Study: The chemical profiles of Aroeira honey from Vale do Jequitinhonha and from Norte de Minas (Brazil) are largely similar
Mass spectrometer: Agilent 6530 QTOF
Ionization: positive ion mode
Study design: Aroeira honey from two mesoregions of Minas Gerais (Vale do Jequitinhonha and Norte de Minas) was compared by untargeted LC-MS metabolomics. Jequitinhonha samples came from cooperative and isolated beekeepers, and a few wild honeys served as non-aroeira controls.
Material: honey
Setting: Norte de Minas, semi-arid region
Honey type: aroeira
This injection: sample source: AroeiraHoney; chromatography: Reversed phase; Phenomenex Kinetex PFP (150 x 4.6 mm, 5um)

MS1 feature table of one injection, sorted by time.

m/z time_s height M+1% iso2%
113.965 131 1.4e3 - -
250.088 131 1.4e3 - -
129.056 131 1.0e3 - -
112.955 131 1.7e3 - -
134.893 131 1.6e3 - -
100.932 131 1.5e3 - -
198.932 131 9.9e2 - -
297.242 132 1.5e3 - -
238.119 132 1.4e3 - -
130.008 133 1.5e3 - -
579.362 133 1.2e3 50 -
430.243 133 4.0e3 - -
124.923 134 4.1e3 - -
190.912 134 2.4e3 - -
276.870 134 1.8e3 - -
442.795 134 1.7e3 - -
258.899 134 1.6e3 - -
358.835 134 1.6e3 - -
320.868 134 1.4e3 - -
432.767 134 1.3e3 - -
208.885 134 1.2e3 - -
196.877 134 1.2e3 - -
494.810 134 1.2e3 - -
416.795 134 9.9e2 - -
280.820 135 3.8e3 - -
336.843 135 3.2e3 - -
292.846 135 3.2e3 - -
212.852 135 3.0e3 - -
266.842 135 2.9e3 - -
282.818 135 2.0e3 - -
526.757 135 1.2e3 - -
116.892 135 1.1e3 - -
326.815 135 1.5e3 - -
369.279 136 1.2e3 - -
345.146 136 1.2e3 - -
400.168 136 9.8e2 - -
409.273 136 2.8e3 28 -
565.347 136 1.1e3 - -
457.272 137 2.7e3 29 18
202.069 137 2.6e3 - -
431.240 137 1.7e3 - -
144.066 137 2.5e3 - -
356.087 137 2.3e3 - -
168.077 137 1.5e3 - -
175.118 137 1.2e3 - -
288.109 138 3.3e3 23 -
340.114 138 1.9e3 - -
113.964 138 1.6e3 - -
189.159 138 1.4e3 - -
224.113 138 4.5e3 - -
176.092 138 4.3e3 - -
480.182 138 4.2e3 - -
190.097 138 3.0e3 - -
236.112 138 2.6e3 - -
128.951 138 2.4e3 - -
220.110 138 2.1e3 - -
120.953 138 1.8e3 - -
246.097 138 1.5e3 - -
254.119 138 1.3e3 - -
100.957 138 1.1e3 - -
131.930 139 3.7e3 - -
312.129 139 2.9e3 - -
122.097 139 1.9e3 - -
294.120 139 1.7e3 - -
337.173 139 1.7e3 - -
100.933 139 1.5e3 - -
158.083 139 1.3e3 - -
283.111 139 1.3e3 - -
122.968 139 1.3e3 - -
386.166 139 1.3e3 - -
125.926 139 1.0e3 - -
138.964 139 3.4e3 - -
152.071 139 1.7e3 - -
133.927 139 1.5e3 - -
170.083 139 1.4e3 - -
276.108 139 1.3e3 - -
368.156 139 1.3e3 - -
122.059 139 1.2e3 - -
106.065 140 3.6e3 - -
146.081 140 2.7e3 - -
391.285 140 1.8e3 35 -
152.903 140 1.5e3 - -
124.085 140 1.5e3 - -
152.981 140 1.4e3 - -
327.149 140 1.4e3 - -
166.960 140 1.1e3 - -
136.931 141 4.3e3 - -
232.132 141 2.8e3 - -
140.957 141 1.4e3 - -
116.930 141 1.1e3 - -
353.301 141 1.0e3 - -
213.087 141 4.2e3 - -
247.130 141 4.2e3 - -
413.266 141 3.4e3 - -
118.920 141 2.7e3 - -
118.086 141 2.2e3 - -
110.009 141 1.7e3 - -
316.992 141 1.7e3 - -
393.301 141 1.4e3 - -
404.097 141 1.1e3 - -
141.959 141 1.1e3 - -
112.956 142 1.3e3 - -
180.978 142 1.6e3 - -
161.062 142 1.3e3 - -
130.992 142 1.2e3 - -
360.175 142 1.2e3 - -
244.120 143 4.5e3 - -
437.056 143 3.5e3 - -
279.039 143 2.7e3 - -
497.059 143 2.6e3 - -
453.028 143 2.4e3 - -
252.137 143 1.6e3 - -
202.071 143 1.4e3 - -
388.121 143 1.3e3 - -
212.926 143 1.2e3 - -
301.014 143 1.2e3 - -
272.118 143 1.2e3 - -
215.013 143 1.2e3 - -
290.124 143 4.4e3 - -
325.071 143 4.4e3 - -
252.108 143 4.2e3 - -
241.082 143 3.6e3 - -
497.055 143 3.1e3 - -
428.179 143 2.9e3 - -
174.076 143 2.6e3 - -
126.948 143 2.6e3 - -
348.130 143 2.6e3 - -
332.968 143 2.3e3 - -
202.108 143 2.2e3 - -
218.102 143 2.1e3 - -
190.104 143 2.0e3 - -
114.055 143 1.9e3 - -
314.136 143 1.8e3 - -
172.974 143 1.8e3 - -
171.022 143 1.6e3 - -
277.052 143 1.5e3 - -
156.959 143 1.4e3 - -
295.061 143 1.4e3 - -
440.174 143 1.3e3 - -
410.168 143 1.2e3 - -
412.179 143 1.2e3 - -
230.105 143 1.2e3 - -
241.946 143 1.2e3 - -
241.025 143 1.2e3 - -
481.081 143 1.2e3 - -
252.956 143 1.2e3 - -
128.985 143 1.1e3 - -
508.165 143 1.1e3 - -
363.173 143 1.0e3 - -
220.116 144 4.5e3 - -
219.048 144 4.4e3 - -
216.980 144 4.2e3 - -
187.018 144 4.2e3 - -
102.056 144 3.7e3 - -
307.062 144 3.6e3 - -
144.022 144 3.5e3 - -
229.030 144 3.1e3 - -
156.075 144 2.8e3 - -
140.986 144 2.6e3 - -
220.081 144 2.5e3 - -
259.040 144 2.3e3 - -
152.024 144 2.2e3 - -
268.103 144 2.0e3 - -
458.187 144 2.0e3 - -
379.063 144 2.0e3 - -
414.158 144 1.9e3 - -
405.051 144 1.9e3 - -
309.135 144 1.9e3 - -
131.017 144 1.8e3 - -
349.071 144 1.7e3 - -
126.971 144 1.7e3 - -
488.195 144 1.2e3 - -
412.184 144 1.1e3 - -
316.103 144 1.0e3 - -
383.115 144 4.2e3 - -
449.004 144 2.6e3 - -
183.052 144 2.1e3 - -
172.063 144 1.6e3 - -
147.076 144 1.6e3 - -
112.041 144 1.4e3 - -
153.036 144 1.3e3 - -
126.022 144 1.1e3 - -
396.150 144 1.1e3 - -
364.095 145 4.6e3 - -
739.157 145 4.5e3 29 -
261.028 145 3.9e3 - -
542.158 145 3.5e3 - -
759.164 145 3.3e3 - -
547.147 145 3.3e3 - -
381.143 145 3.0e3 - -
433.021 145 2.9e3 - -
525.666 145 2.8e3 - -
622.170 145 2.5e3 - -
326.084 145 2.4e3 - -
775.135 145 2.4e3 - -
738.152 145 2.2e3 - -
245.052 145 2.1e3 - -
499.076 145 2.0e3 - -
277.103 145 1.9e3 - -
186.077 145 1.8e3 - -
567.102 145 1.5e3 - -
387.041 145 1.4e3 - -
279.044 145 1.1e3 - -
167.998 145 1.0e3 - -
776.235 145 4.4e3 - -
695.205 145 3.7e3 54 -
270.064 145 3.0e3 - -
290.077 145 2.5e3 - -
857.259 145 2.4e3 - -
110.013 145 2.0e3 - -
773.112 145 1.7e3 - -
161.067 145 1.3e3 - -
124.991 146 3.2e3 - -
132.065 146 2.6e3 - -
140.023 146 2.2e3 - -
101.008 146 1.8e3 - -
234.135 146 1.1e3 - -
282.075 146 4.0e3 - -
216.087 146 3.0e3 - -
487.170 146 2.0e3 - -
865.247 146 1.2e3 83 -
811.272 146 1.2e3 - -
532.638 146 9.8e2 - -
192.045 147 2.5e3 - -
198.970 147 2.3e3 - -
173.030 147 2.3e3 - -
857.759 147 1.7e3 - -
221.034 147 1.4e3 - -
160.020 147 1.2e3 - -
263.063 147 3.4e3 - -
103.040 147 1.7e3 - -
176.091 147 1.3e3 - -
271.045 147 1.3e3 - -
174.044 147 1.2e3 - -
146.024 148 3.6e3 - -
264.077 148 3.4e3 - -
182.997 148 3.2e3 - -
266.124 148 3.1e3 - -
129.053 148 2.9e3 - -
371.091 148 1.8e3 - -
345.058 148 1.7e3 - -
442.104 148 1.5e3 - -
425.114 148 1.4e3 - -
238.071 148 1.4e3 - -
102.092 148 1.4e3 - -
182.537 148 1.0e3 - -
426.128 148 9.9e2 - -
155.027 148 4.5e3 - -
515.145 148 4.4e3 37 -
311.074 148 3.7e3 - -
307.011 148 3.5e3 - -
489.101 148 3.1e3 - -
256.083 148 2.9e3 - -
344.087 148 2.3e3 - -
370.585 148 2.2e3 - -
208.063 148 2.0e3 - -
630.224 148 1.6e3 - -
523.137 148 1.5e3 - -
685.194 148 1.4e3 - -
226.079 148 1.3e3 - -
280.052 148 1.2e3 - -
587.165 148 1.2e3 - -
136.050 148 1.2e3 - -
694.193 148 1.0e3 - -
453.092 148 9.9e2 - -
605.178 149 4.5e3 - -
195.065 149 4.5e3 20 -
153.055 149 4.3e3 - -
291.039 149 3.9e3 - -
137.022 149 3.4e3 - -
263.060 149 3.1e3 - -
101.024 149 2.8e3 - -
434.621 149 2.5e3 - -
131.050 149 2.0e3 - -
677.194 149 1.7e3 - -
157.050 149 1.7e3 - -
114.057 149 1.6e3 - -
436.139 149 1.2e3 - -
891.297 149 1.2e3 - -
596.675 149 1.2e3 - -
103.054 149 1.1e3 - -
245.114 149 1.1e3 - -
617.172 149 1.0e3 - -
506.144 149 9.9e2 - -
205.091 149 9.9e2 - -
107.050 149 4.4e3 - -
125.023 149 4.4e3 - -
757.240 149 4.4e3 47 28
259.084 149 4.3e3 - -
119.049 149 4.0e3 - -
161.061 149 3.4e3 - -
729.245 149 3.1e3 48 -
179.071 149 3.0e3 - -
369.118 149 2.8e3 - -
649.219 149 2.7e3 29 -
113.024 149 2.5e3 - -
133.065 149 2.5e3 - -
255.092 149 2.5e3 - -
175.040 149 2.2e3 - -
565.177 149 2.1e3 - -
152.987 149 2.1e3 - -
217.050 149 2.0e3 - -
333.088 149 1.8e3 - -
405.139 149 1.8e3 - -
455.117 149 1.7e3 - -
797.232 149 1.6e3 - -
919.292 149 1.4e3 - -
197.046 149 1.2e3 - -
667.248 149 1.2e3 - -
283.071 149 1.2e3 - -
444.627 149 1.2e3 - -
688.181 149 1.0e3 - -
921.285 149 1.0e3 - -
379.104 150 4.6e3 26 -
403.125 150 4.5e3 - -
567.192 150 4.5e3 - -
559.166 150 3.9e3 - -
180.087 150 3.8e3 - -
246.098 150 3.2e3 - -
901.283 150 3.2e3 38 -
282.118 150 2.8e3 - -
121.064 150 2.7e3 - -
361.083 150 2.4e3 52 -
141.055 150 2.3e3 - -
613.196 150 2.3e3 - -
117.055 150 2.1e3 - -
173.044 150 2.1e3 - -
351.108 150 2.0e3 - -
1063.337 150 1.9e3 - -
703.205 150 1.8e3 - -
721.218 150 1.7e3 - -
345.102 150 1.5e3 - -
167.070 150 1.4e3 - -
865.259 150 1.3e3 - -
197.079 150 1.2e3 - -
159.043 150 1.0e3 - -
144.066 150 3.1e3 - -
121.029 150 3.0e3 - -
290.098 150 2.8e3 - -
187.061 150 2.3e3 - -
213.079 150 2.0e3 - -
179.033 150 1.6e3 - -
105.071 150 1.4e3 - -
113.069 150 1.1e3 - -
317.088 150 1.0e3 - -
140.044 150 1.0e3 - -
666.246 151 3.7e3 - -
276.109 151 3.4e3 - -
125.061 151 2.2e3 - -
653.191 151 2.1e3 - -
296.135 151 1.9e3 - -
920.281 151 1.4e3 - -
471.183 151 3.3e3 - -
636.183 151 1.6e3 - -
1172.354 151 1.3e3 - -
132.102 151 1.2e3 - -
649.128 151 1.1e3 - -
828.297 151 1.1e3 - -
1157.358 152 3.8e3 51 35
421.136 152 1.8e3 - -
232.128 152 1.3e3 - -
1082.330 152 9.9e2 - -
709.206 152 2.7e3 - -
1481.466 152 1.6e3 52 -
1319.412 153 2.1e3 70 43
300.118 153 2.0e3 - -
767.732 153 1.4e3 - -
688.174 153 1.4e3 - -
100.075 153 1.3e3 - -
1001.305 153 1.3e3 94 -
320.145 153 1.2e3 - -
282.113 153 1.4e3 - -
338.153 153 1.2e3 - -
179.070 153 1.2e3 - -
1172.860 153 1.2e3 - -
1082.831 153 1.1e3 - -
1334.914 153 1.1e3 - -
204.087 154 4.5e3 - -
767.229 154 3.3e3 - -
848.257 154 2.5e3 75 -
1010.307 154 1.9e3 84 -
294.119 154 1.8e3 - -
1181.362 154 1.6e3 126 -
1108.324 154 1.6e3 75 -
1015.307 154 1.5e3 - -
775.217 154 1.5e3 56 -
856.241 154 1.4e3 - -
210.077 154 1.3e3 - -
1018.293 154 1.3e3 - -
839.253 154 1.3e3 - -
1253.382 154 1.2e3 84 -
613.664 154 1.1e3 - -
143.033 154 1.1e3 - -
759.232 154 1.1e3 - -
1011.814 154 1.0e3 - -
242.101 154 9.7e2 - -
301.142 155 3.7e3 - -
522.203 155 3.7e3 29 -
244.065 155 3.5e3 - -
310.097 155 3.5e3 - -
